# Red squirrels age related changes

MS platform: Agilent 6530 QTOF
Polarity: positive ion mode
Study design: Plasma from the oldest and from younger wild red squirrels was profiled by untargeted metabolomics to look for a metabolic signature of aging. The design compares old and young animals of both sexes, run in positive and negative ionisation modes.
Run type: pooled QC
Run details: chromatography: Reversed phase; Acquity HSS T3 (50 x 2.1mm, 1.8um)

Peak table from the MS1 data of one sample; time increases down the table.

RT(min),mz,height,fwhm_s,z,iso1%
23.07,358.309,7.5e3,3,1,26
23.07,174.116,6.0e3,3,-,-
23.07,390.223,5.4e3,3,-,-
23.07,336.325,4.1e3,3,-,-
23.07,363.201,3.8e3,3,-,-
23.08,810.532,8.8e3,5,1,53
23.08,409.328,8.0e3,3,1,30
23.08,540.357,7.6e3,3,2,68
23.08,269.247,6.7e3,3,-,-
23.08,182.968,5.9e3,25,-,-
23.08,116.986,5.7e3,12,-,-
23.08,394.228,4.7e3,4,-,-
23.08,559.890,4.1e3,3,2,82
23.08,537.879,4.0e3,3,2,85
23.08,515.864,3.9e3,2,2,89
23.08,185.110,3.0e3,7,-,-
23.08,174.618,2.8e3,2,-,-
23.09,496.335,9.7e3,3,-,-
23.09,518.341,9.1e3,3,2,45
23.09,788.549,6.8e3,5,-,-
23.09,493.850,3.4e3,3,-,-
23.09,471.836,2.6e3,3,-,-
23.09,474.317,6.4e3,3,2,48
23.09,144.968,2.9e3,6,-,-
23.09,453.329,2.8e3,5,-,-
23.09,452.803,2.8e3,3,-,-
23.09,323.258,2.7e3,3,-,-
23.09,526.338,2.4e3,3,-,-
23.09,937.746,2.4e3,9,1,69
23.10,147.953,3.8e3,12,-,-
23.10,793.567,3.0e3,4,1,57
23.10,816.574,2.6e3,10,-,-
23.11,494.359,3.5e3,5,-,-
23.11,126.986,3.5e3,12,-,-
23.11,749.539,3.1e3,3,-,-
23.11,439.322,3.0e3,2,-,-
23.11,379.291,2.9e3,5,-,-
23.12,381.222,4.6e3,4,-,-
23.12,705.512,3.3e3,3,1,51
23.12,374.308,2.7e3,4,-,-
23.13,311.236,7.5e3,3,1,27
23.13,617.461,5.4e3,3,-,-
23.13,74.097,5.1e3,4,-,-
23.13,185.988,4.0e3,11,-,-
23.13,335.234,3.5e3,3,-,-
23.13,661.489,3.5e3,4,-,-
23.13,144.064,2.5e3,11,-,-
23.13,604.432,2.5e3,5,-,-
23.14,436.343,8.2e3,3,-,-
23.14,803.547,8.1e3,2,1,62
23.14,573.433,4.5e3,4,-,-
23.14,529.406,4.1e3,3,-,-
23.14,588.403,3.8e3,4,-,-
23.14,149.022,3.4e3,3,-,-
23.14,493.211,2.9e3,2,-,-
23.14,464.373,2.9e3,3,-,-
23.14,566.419,1.0e4,4,-,-
23.14,167.010,4.9e3,13,-,-
23.14,569.388,4.7e3,5,1,43
23.14,441.354,3.9e3,3,-,-
23.15,416.374,1.4e4,3,1,28
23.15,350.237,4.8e3,4,-,-
23.15,388.340,3.4e3,3,-,-
23.15,475.239,3.0e3,3,-,-
23.15,225.649,2.7e3,3,-,-
23.16,364.264,1.2e4,3,-,-
23.16,259.191,1.0e4,3,-,-
23.16,814.561,6.6e3,10,-,-
23.16,402.356,5.5e3,3,-,-
23.16,473.241,5.1e3,3,-,-
23.16,377.324,4.8e3,3,-,-
23.16,129.054,4.8e3,4,-,-
23.16,455.277,4.4e3,2,1,36
23.16,71.086,4.3e3,4,-,-
23.16,57.070,4.3e3,3,-,-
23.16,812.559,2.4e3,5,-,-
23.17,497.364,8.3e3,3,2,49
23.17,269.227,7.8e3,3,-,-
23.17,181.120,6.9e3,3,-,-
23.17,235.168,6.9e3,3,-,-
23.17,249.185,5.3e3,3,-,-
23.17,137.132,3.2e3,3,-,-
23.17,403.218,2.9e3,3,-,-
23.17,221.154,2.4e3,4,-,-
23.17,151.147,2.4e3,3,-,-
23.19,513.327,4.3e3,3,-,-
23.19,789.552,2.5e3,5,-,-
23.19,401.342,1.1e4,3,1,38
23.19,440.374,9.1e3,2,-,-
23.19,538.418,8.1e3,3,-,-
23.19,539.414,3.3e3,3,-,-
23.19,592.436,2.7e3,3,1,55
23.20,580.435,1.5e4,3,1,35
23.20,461.364,7.1e3,4,-,-
23.20,671.508,4.1e3,2,-,-
23.20,211.169,3.0e3,3,-,-
23.20,786.594,2.4e3,6,1,59
23.21,245.226,1.1e4,3,1,17
23.21,185.151,3.8e3,2,-,-
23.21,171.136,3.8e3,2,-,-
23.21,199.169,3.7e3,3,-,-
23.21,213.184,2.7e3,2,-,-
23.21,579.304,2.5e3,10,-,-
23.22,397.272,1.2e4,2,-,-
23.22,309.244,1.2e4,3,2,46
23.22,183.133,3.1e3,5,-,-
23.22,483.355,2.5e3,4,-,-
23.23,380.227,9.6e3,5,-,-
23.23,617.475,8.1e3,4,1,40
23.23,679.543,5.9e3,3,1,50
23.23,501.359,4.9e3,3,-,-
23.23,810.544,4.1e3,4,1,50
23.23,214.989,2.6e3,30,-,-
23.24,840.573,1.5e4,3,1,45
23.24,467.205,1.3e4,4,-,-
23.24,546.356,1.2e4,3,-,-
23.24,836.545,1.0e4,3,1,53
23.24,613.442,9.9e3,3,1,44
23.24,856.568,9.2e3,3,1,49
23.24,365.261,7.8e3,4,-,-
23.24,369.233,7.3e3,4,-,-
23.24,444.256,6.9e3,4,-,-
23.24,366.231,6.7e3,4,-,-
23.24,439.279,6.6e3,4,-,-
23.24,329.243,6.5e3,4,1,22
23.24,182.965,6.4e3,3,-,-
23.24,434.211,6.0e3,3,-,-
23.24,453.254,5.8e3,3,1,39
23.24,411.247,5.5e3,4,-,-
23.24,615.457,5.5e3,4,-,-
23.24,838.555,5.1e3,4,1,41
23.24,790.559,5.0e3,4,1,61
23.24,682.521,4.4e3,3,1,65
23.24,819.577,4.1e3,5,-,-
23.24,597.444,4.1e3,2,1,43
23.24,896.581,4.1e3,3,-,-
23.24,820.559,4.0e3,13,1,43
23.24,880.564,3.8e3,3,-,-
23.24,864.572,3.6e3,3,1,57
23.24,878.547,3.3e3,4,1,64
23.24,863.562,3.3e3,3,-,-
23.24,451.355,3.0e3,3,-,-
23.24,412.241,3.0e3,4,-,-
23.24,691.497,3.0e3,4,1,58
23.24,693.525,2.8e3,5,-,-
23.24,804.551,2.7e3,3,-,-
23.24,391.211,2.6e3,6,-,-
23.24,421.258,8.4e3,4,-,-
23.24,822.560,7.1e3,3,1,45
23.24,801.689,4.7e3,10,1,58
23.24,672.481,4.4e3,3,1,53
23.24,611.431,4.4e3,4,1,50
23.24,334.307,3.8e3,3,-,-
23.24,825.684,3.6e3,6,-,-
23.24,808.582,3.1e3,3,-,-
23.24,671.490,2.9e3,3,-,-
23.24,544.340,2.8e3,4,-,-
23.24,370.227,2.7e3,3,-,-
23.24,686.457,2.5e3,3,-,-
23.25,796.547,1.5e4,4,1,54
23.25,182.630,9.5e3,5,-,-
23.25,427.259,6.8e3,3,1,28
23.25,399.253,3.5e3,4,-,-
23.25,792.530,3.3e3,2,-,-
23.25,435.218,3.0e3,4,-,-
23.25,203.142,2.7e3,5,-,-
23.26,774.564,6.6e3,5,1,54
23.26,583.368,5.9e3,3,-,-
23.26,495.307,4.7e3,2,-,-
23.26,496.333,3.3e3,2,-,-
23.26,619.296,3.0e3,24,-,-
23.27,569.386,7.5e3,3,1,36
23.27,457.327,2.8e3,4,-,-
23.28,451.373,6.9e3,2,-,-
23.29,678.528,3.4e3,3,1,58
23.29,144.970,3.0e3,17,-,-
23.29,188.648,5.1e3,3,2,32
23.29,369.378,3.8e3,2,-,-
23.29,440.270,2.9e3,6,-,-
23.30,675.677,1.2e4,3,1,57
23.30,433.267,9.7e3,3,-,-
23.30,538.388,7.3e3,4,1,34
23.30,383.399,5.2e3,3,1,35
23.30,396.254,3.2e3,5,-,-
23.31,408.244,1.4e4,4,-,-
23.31,309.694,1.1e4,4,2,44
23.31,349.243,1.0e4,4,1,22
23.31,410.240,6.4e3,4,-,-
23.31,392.244,5.5e3,2,-,-
23.31,409.326,3.8e3,4,-,-
23.31,704.550,3.5e3,2,1,55
23.31,395.264,3.1e3,2,-,-
23.31,318.681,2.7e3,3,-,-
23.31,390.271,2.6e3,4,-,-
23.31,355.260,2.5e3,4,-,-
23.31,675.358,2.4e3,3,-,-
23.32,630.369,7.0e3,4,-,-
23.32,687.552,6.9e3,10,1,53
23.32,883.771,5.8e3,10,1,62
23.32,673.501,4.3e3,5,-,-
